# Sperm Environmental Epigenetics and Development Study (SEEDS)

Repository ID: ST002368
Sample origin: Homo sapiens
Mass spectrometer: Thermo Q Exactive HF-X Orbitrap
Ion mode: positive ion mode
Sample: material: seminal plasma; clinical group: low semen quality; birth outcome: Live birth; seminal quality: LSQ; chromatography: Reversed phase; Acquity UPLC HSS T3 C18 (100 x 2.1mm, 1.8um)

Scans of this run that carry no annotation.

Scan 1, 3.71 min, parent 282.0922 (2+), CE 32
300.0626;100 284.0306;18 84.0809;17 251.1575;16 267.0879;16 136.0754;14 110.0710;11 253.8811;9 156.0767;9 409.2683;8 280.1902;8 285.0101;8 264.1208;8 229.1615;6

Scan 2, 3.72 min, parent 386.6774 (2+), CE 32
110.0713;100 72.0812;47 129.1021;17 84.0808;16 84.0443;15 377.1687;11 256.1255;11 209.1442;9 550.0234;8 136.0783;8 70.0658;8 173.9954;7 129.6444;7 229.9310;7

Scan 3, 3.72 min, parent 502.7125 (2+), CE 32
187.1444;100 110.0712;97 70.0655;44 646.2861;34 84.0448;33 159.0777;31 101.0713;31 187.0724;30 129.1030;25 431.1967;25 646.7872;25 431.5309;24 72.0810;20 141.0658;20

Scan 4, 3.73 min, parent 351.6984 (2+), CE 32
351.6979;100 110.0716;55 295.1559;44 330.1599;35 84.0443;34 136.0760;29 102.0551;19 342.6914;16 84.0808;15 70.0654;13 86.0960;12 334.1535;12 343.1839;12 222.6549;11

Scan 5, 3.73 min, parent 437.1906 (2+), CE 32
437.1907;100 136.0759;85 110.0715;37 84.0445;34 195.0855;21 276.1550;15 317.1537;14 129.1024;13 102.0551;13 84.0809;12 167.0922;11 470.2397;10 148.0602;8 428.1872;8

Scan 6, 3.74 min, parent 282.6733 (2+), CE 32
300.0625;100 285.0094;92 301.0599;70 282.6733;63 84.0807;53 251.1575;52 137.0459;43 409.2691;34 110.0713;32 156.0770;31 280.1905;24 237.1606;21 229.1618;19 268.9780;16

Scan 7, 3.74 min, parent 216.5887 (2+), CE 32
56.9652;100 207.0177;96 202.9645;57 189.0067;52 74.9754;41 84.9600;39 163.0281;35 170.1171;34 186.9683;30 145.0180;27 102.9702;15 203.0150;14 160.9177;13 174.9330;13

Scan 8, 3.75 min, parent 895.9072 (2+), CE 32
895.8990;100 788.8609;7 887.3868;6 215.1031;5 638.8029;5 253.0932;4 789.3587;4 1024.5201;4 886.8966;3 1139.5454;3 639.3082;3 887.8879;3 129.1025;2 292.1285;2

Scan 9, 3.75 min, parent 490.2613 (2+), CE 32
259.1140;100 374.6879;27 185.5512;19 259.6156;18 141.5250;12 227.0006;9 229.5773;8 194.5565;8 375.1910;8 258.6163;7 150.5302;6 100.1121;5 110.0713;5 72.0809;4

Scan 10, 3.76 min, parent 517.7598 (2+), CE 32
129.1024;100 193.0818;42 84.0446;40 101.0711;39 110.0714;31 157.0977;30 72.0809;29 106.0501;28 84.0809;21 175.0710;16 216.0977;14 627.3424;13 842.4347;10 240.1372;9

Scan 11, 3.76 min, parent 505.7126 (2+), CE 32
187.1444;100 70.0653;96 86.0968;42 110.0714;36 142.1081;35 602.5734;32 84.0809;27 129.1025;27 274.1640;26 101.0712;21 602.9094;17 84.0446;14 603.2385;14 143.1179;12

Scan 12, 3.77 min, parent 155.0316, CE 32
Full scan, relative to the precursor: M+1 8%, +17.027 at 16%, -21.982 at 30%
113.0191;100 141.0138;54 106.9438;28 90.9034;27 108.9598;25 122.9288;22 140.9404;19 123.0031;14 93.9356;12 95.0086;10 99.0032;7 90.9483;6 110.0709;5 116.9660;5

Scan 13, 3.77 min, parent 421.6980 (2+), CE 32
203.1029;100 120.0810;72 106.0500;68 74.0602;68 129.1023;64 231.0983;56 612.2999;52 84.0809;44 140.0709;39 60.0447;21 168.0653;21 84.0445;19 355.1786;17 185.0921;16

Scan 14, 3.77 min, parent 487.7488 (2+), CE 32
147.0766;100 172.0718;87 72.0809;73 130.0502;69 271.1400;59 234.1087;55 88.0394;55 129.1022;39 84.0445;32 704.3557;32 144.0771;30 101.0710;27 84.0808;26 226.1196;26

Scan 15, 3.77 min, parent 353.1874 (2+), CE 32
353.1879;100 404.2614;49 274.1184;35 276.1667;33 130.0657;29 295.6741;29 143.0455;27 132.0809;27 159.0918;23 88.0394;18 344.6763;13 84.0808;11 170.0600;10 344.1817;9

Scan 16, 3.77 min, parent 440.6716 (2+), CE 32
440.6715;100 418.6581;29 120.0809;29 352.1384;13 375.1445;12 397.1557;10 431.6696;10 409.6569;10 419.1605;9 374.1530;8 325.6246;7 366.1376;5 343.1346;5 301.6111;5

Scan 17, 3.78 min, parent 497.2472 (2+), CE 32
497.2459;100 147.0768;54 84.0444;46 130.0501;41 110.0715;38 268.1396;26 488.7360;26 101.0708;24 405.2024;17 388.1702;16 424.2115;15 847.4227;15 86.0967;14 518.2847;13

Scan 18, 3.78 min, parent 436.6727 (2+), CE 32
70.0652;100 84.0444;50 227.0660;48 260.1241;43 101.0709;36 163.0717;30 355.1257;29 181.0611;28 185.0932;27 76.0391;20 157.0974;19 244.0918;17 199.0716;17 347.1535;14

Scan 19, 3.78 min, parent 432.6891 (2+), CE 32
432.6889;100 203.1026;23 129.1024;18 634.2811;16 74.0602;14 231.0977;11 423.6820;9 140.0713;8 84.0807;8 216.1348;7 106.0501;5 168.0654;5 84.0444;5 120.0807;4

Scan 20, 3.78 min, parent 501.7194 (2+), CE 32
187.1447;100 70.0653;58 110.0716;43 501.7145;37 84.0807;28 597.5743;28 597.2512;27 129.1025;25 101.0715;23 86.0962;21 104.0522;15 106.0493;13 84.0445;11 591.5656;11

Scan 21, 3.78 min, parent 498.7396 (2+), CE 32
498.7399;100 490.2290;12 147.0766;11 172.0719;9 130.0502;9 72.0809;9 355.1585;8 726.3457;5 129.1028;5 664.3077;5 84.0443;5 144.0776;4 271.1383;4 234.1084;4

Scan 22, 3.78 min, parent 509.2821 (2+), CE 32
129.1022;100 110.0714;54 240.1338;29 84.0809;26 500.2834;21 72.0807;20 186.1236;17 84.0441;15 548.2592;13 172.0727;12 147.0764;11 355.1588;11 501.2022;10 760.4048;10

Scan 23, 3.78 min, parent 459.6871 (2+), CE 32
422.6277;100 84.0445;49 407.6187;42 437.6365;38 110.0715;37 201.8635;33 72.0800;33 444.6397;33 63.7787;28

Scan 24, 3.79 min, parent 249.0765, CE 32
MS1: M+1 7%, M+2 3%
249.0765;100 231.0656;5

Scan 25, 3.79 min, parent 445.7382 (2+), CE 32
445.7387;100 389.1963;31 116.0708;11 389.6983;9 222.6543;5 287.1776;5 143.0818;5 70.0653;5 161.0922;5 175.1187;4 102.0549;4 230.6352;4 189.0857;3 74.0597;3

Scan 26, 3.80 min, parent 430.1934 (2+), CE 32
129.1024;100 84.0810;41 262.1401;34 154.0500;33 240.1344;30 84.0445;29 373.1726;25 72.0809;20 363.1681;18 101.0714;18 239.1507;17 134.0451;17 327.1296;14 407.1576;13

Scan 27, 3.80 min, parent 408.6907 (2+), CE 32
129.1026;100 84.0810;44 240.1362;31 84.0442;27 262.1389;26 72.0806;25 373.1754;22 101.0713;21 271.0925;20 184.0909;20 363.1678;19 328.1142;17 243.0996;16 128.0710;15

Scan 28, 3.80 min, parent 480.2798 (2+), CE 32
110.0716;100 195.0617;56 254.1368;53 129.1026;35 551.2854;20 156.0776;18 84.0807;17 70.0650;12 254.0466;10 173.1273;9 253.0478;9 413.5400;9 551.7767;9 86.0962;9

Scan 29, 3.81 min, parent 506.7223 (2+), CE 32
506.7220;100 187.1442;82 110.0717;41 129.1028;33 86.0964;32 84.0807;28 602.9084;28 84.0443;22 101.0713;22 498.2056;21 603.2323;18 142.1099;16 188.1468;14 157.0983;10

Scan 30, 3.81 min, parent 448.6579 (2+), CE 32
72.0809;100 427.1715;56 110.0715;34 360.6537;26 136.0750;25 159.0767;23 84.0446;21 564.5847;21 84.0812;17 418.1658;17 564.9182;16 234.1069;15 369.6599;14 339.1315;13
